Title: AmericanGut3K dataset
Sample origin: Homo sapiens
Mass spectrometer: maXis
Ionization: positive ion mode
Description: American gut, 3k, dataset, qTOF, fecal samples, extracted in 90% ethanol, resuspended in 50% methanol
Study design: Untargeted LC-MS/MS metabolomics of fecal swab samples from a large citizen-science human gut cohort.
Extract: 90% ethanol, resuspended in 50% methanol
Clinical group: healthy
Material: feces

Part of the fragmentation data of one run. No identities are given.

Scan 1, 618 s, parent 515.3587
80.9328 | 44 / 146.1159 | 49 / 151.0385 | 68 / 231.2461 | 72 / 239.0793 | 57
257.2636 | 46 / 283.1870 | 40 / 313.2003 | 57 / 341.2259 | 44 / 362.9325 | 53
380.9527 | 44 / 399.2327 | 32 / 404.8573 | 38 / 411.2811 | 93 / 445.3081 | 42
446.2851 | 38 / 468.3561 | 32 / 469.3110 | 32 / 480.2620 | 38 / 494.0200 | 44
496.2122 | 36 / 512.4189 | 30 / 512.5145 | 135 / 513.1781 | 30 / 513.3772 | 59
513.4931 | 53 / 515.3579 | 1000

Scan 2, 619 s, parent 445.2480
134.0177 | 145 / 158.9695 | 214 / 223.0591 | 228 / 250.9572 | 221 / 280.9530 | 145
311.9317 | 138 / 341.1912 | 228 / 357.1888 | 152 / 385.2531 | 345 / 397.2707 | 235
399.2375 | 662 / 400.2325 | 200 / 401.1492 | 166 / 401.2363 | 221 / 429.1850 | 145
443.2353 | 386 / 443.3007 | 1000

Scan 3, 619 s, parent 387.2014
168.0712 | 52 / 172.9780 | 48 / 212.2075 | 70 / 289.1422 | 54 / 316.9777 | 41
341.1957 | 134 / 342.1987 | 56 / 344.9765 | 64 / 368.2743 | 43 / 385.1472 | 48
385.2599 | 289 / 387.1992 | 1000

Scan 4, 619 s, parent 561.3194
140.0658 | 24 / 158.9679 | 35 / 179.1159 | 41 / 183.0650 | 42 / 264.9870 | 54
284.2893 | 35 / 309.2502 | 27 / 310.3276 | 45 / 327.0007 | 30 / 355.0923 | 47
385.9560 | 27 / 393.2679 | 24 / 399.2341 | 36 / 406.1322 | 30 / 417.2425 | 35
489.8154 | 57 / 515.2930 | 42 / 515.3246 | 113 / 517.3203 | 39 / 558.9978 | 42
559.3821 | 949 / 559.5174 | 616 / 559.8086 | 24 / 561.3263 | 1000

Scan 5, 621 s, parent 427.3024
90.9793 | 84 / 107.0853 | 60 / 161.0787 | 63 / 163.0050 | 58 / 171.0050 | 70
175.9517 | 60 / 190.9743 | 84 / 265.1391 | 63 / 357.1674 | 44 / 360.9860 | 67
411.2539 | 46 / 425.2088 | 46 / 425.2788 | 70 / 425.3142 | 53 / 427.3036 | 1000

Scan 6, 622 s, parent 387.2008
87.0464 | 36 / 151.0231 | 47 / 164.0035 | 49 / 164.9768 | 31 / 198.0216 | 69
319.0081 | 51 / 340.3147 | 36 / 341.2052 | 153 / 344.9897 | 36 / 373.3510 | 67
380.9003 | 52 / 384.1312 | 38 / 384.2912 | 36 / 384.9056 | 34 / 385.2593 | 296
385.2927 | 242 / 387.1964 | 1000

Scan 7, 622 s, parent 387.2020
132.9869 | 62 / 190.8981 | 32 / 250.9684 | 48 / 283.1457 | 38 / 298.1099 | 61
300.0114 | 38 / 329.1714 | 86 / 339.3416 | 55 / 341.1962 | 38 / 342.1516 | 64
345.2452 | 38 / 346.0133 | 41 / 375.7415 | 36 / 385.2554 | 271 / 385.2917 | 91
387.1977 | 1000

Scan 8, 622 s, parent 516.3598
122.9839 | 102 / 134.0896 | 91 / 226.9504 | 60 / 233.1117 | 68 / 235.0362 | 106
241.0424 | 68 / 351.1965 | 79 / 351.2340 | 87 / 423.2041 | 60 / 427.2585 | 60
446.2616 | 79 / 469.3245 | 68 / 473.3125 | 75 / 479.3213 | 75 / 504.0096 | 64
508.2838 | 68 / 514.3362 | 121 / 516.3575 | 1000

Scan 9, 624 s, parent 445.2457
123.0387 | 56 / 140.0488 | 56 / 157.0458 | 58 / 168.0689 | 69 / 175.9526 | 52
241.0082 | 34 / 283.2012 | 60 / 331.9883 | 52 / 341.1830 | 41 / 345.1051 | 58
399.2339 | 190 / 400.2637 | 67 / 401.0243 | 43 / 429.2493 | 39 / 442.5430 | 34
443.2017 | 71 / 443.2999 | 386 / 443.3273 | 328 / 445.2431 | 1000

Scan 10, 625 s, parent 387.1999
80.9484 | 48 / 90.9767 | 57 / 158.9584 | 44 / 216.8998 | 39 / 216.9301 | 59
283.1150 | 53 / 304.9826 | 66 / 340.8602 | 68 / 341.1946 | 35 / 385.2598 | 293
387.2020 | 1000

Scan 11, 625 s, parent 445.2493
80.9513 | 41 / 107.9632 | 45 / 184.0689 | 60 / 187.0395 | 29 / 251.1279 | 34
277.9074 | 33 / 307.0264 | 27 / 309.2080 | 27 / 311.2997 | 38 / 318.9945 | 64
341.2003 | 74 / 353.2335 | 41 / 399.2162 | 65 / 400.9365 | 41 / 428.3204 | 40
442.9856 | 31 / 443.0369 | 31 / 443.1797 | 46 / 443.2948 | 155 / 443.3340 | 187
445.2427 | 1000

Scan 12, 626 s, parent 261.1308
90.9726 | 68 / 261.1330 | 1000

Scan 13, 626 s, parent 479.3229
139.0709 | 42 / 140.0677 | 65 / 266.9031 | 60 / 282.2255 | 70 / 310.9725 | 83
346.2922 | 78 / 358.2534 | 44 / 400.9583 | 44 / 413.8534 | 55 / 419.2357 | 68
435.3678 | 88 / 436.9957 | 55 / 437.9470 | 70 / 477.2924 | 44 / 477.3243 | 52
479.3190 | 1000

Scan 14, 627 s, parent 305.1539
179.0300 | 70 / 303.1023 | 91 / 303.1452 | 105 / 303.3129 | 64 / 305.1552 | 1000

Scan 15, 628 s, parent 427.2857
90.9762 | 531 / 225.0289 | 572 / 242.1463 | 469 / 293.0089 | 428 / 318.0339 | 694
327.3362 | 612 / 383.2694 | 367 / 420.3113 | 490 / 425.1948 | 592 / 425.3536 | 1000
425.4749 | 347

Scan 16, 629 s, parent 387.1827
80.9463 | 174 / 126.0333 | 149 / 188.0862 | 118 / 273.0180 | 137 / 281.0472 | 112
341.1956 | 292 / 342.9535 | 162 / 346.0728 | 112 / 383.1830 | 162 / 385.2545 | 1000
385.2904 | 814 / 385.3282 | 118

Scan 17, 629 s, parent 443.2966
213.0092 | 109 / 300.1461 | 179 / 304.9834 | 135 / 353.2280 | 147 / 361.0048 | 263
372.9650 | 314 / 373.1956 | 224 / 387.1986 | 147 / 399.2326 | 923 / 400.2167 | 205
400.9889 | 147 / 425.2196 | 244 / 440.2362 | 115 / 440.5244 | 103 / 440.9568 | 122
441.0918 | 141 / 441.1978 | 115 / 441.2807 | 141 / 443.2975 | 1000

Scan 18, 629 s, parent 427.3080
81.0703 | 36 / 158.9639 | 46 / 180.0603 | 53 / 189.0492 | 39 / 258.9560 | 48
289.1771 | 28 / 291.0780 | 34 / 358.9473 | 57 / 359.0082 | 48 / 381.2741 | 53
386.9901 | 39 / 424.9893 | 52 / 425.0576 | 34 / 425.1023 | 41 / 425.2264 | 39
425.3548 | 34 / 427.3040 | 1000
